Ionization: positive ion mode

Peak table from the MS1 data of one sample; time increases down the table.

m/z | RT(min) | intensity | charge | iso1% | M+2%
470.813 | 19.20 | 4.1e0 | - | - | -
105.939 | 19.20 | 3.9e0 | - | - | -
163.946 | 19.21 | 1.6e1 | - | - | -
114.968 | 19.21 | 9.1e0 | - | - | -
100.932 | 19.22 | 1.0e1 | - | - | -
142.968 | 19.23 | 1.7e1 | - | - | -
146.935 | 19.24 | 1.1e1 | - | - | -
182.986 | 19.24 | 8.1e0 | - | - | -
236.943 | 19.24 | 3.0e0 | - | - | -
146.943 | 19.25 | 1.6e1 | - | - | -
195.915 | 19.25 | 8.9e0 | - | - | -
149.024 | 19.26 | 4.1e0 | - | - | -
525.704 | 19.26 | 2.0e0 | - | - | -
107.954 | 19.27 | 1.6e1 | - | - | -
186.962 | 19.29 | 2.7e1 | - | - | -
158.009 | 19.30 | 6.1e0 | - | - | -
101.965 | 19.30 | 4.1e0 | - | - | -
130.966 | 19.31 | 2.7e1 | - | - | -
223.067 | 19.31 | 5.1e0 | - | - | -
111.971 | 19.32 | 5.1e0 | - | - | -
287.894 | 19.32 | 2.0e0 | - | - | -
133.952 | 19.33 | 4.1e0 | - | - | -
303.902 | 19.34 | 7.1e0 | - | - | -
141.001 | 19.36 | 6.1e0 | - | - | -
114.974 | 19.36 | 6.7e0 | - | - | -
117.936 | 19.37 | 2.4e1 | - | - | -
186.960 | 19.38 | 2.3e1 | - | - | -
106.994 | 19.38 | 5.1e0 | - | - | -
102.097 | 19.38 | 4.1e0 | - | - | -
117.939 | 19.39 | 2.8e1 | - | - | -
412.791 | 19.39 | 2.0e0 | - | - | -
101.963 | 19.42 | 4.1e0 | - | - | -
391.279 | 19.42 | 4.1e0 | - | - | -
128.957 | 19.45 | 3.5e1 | - | - | -
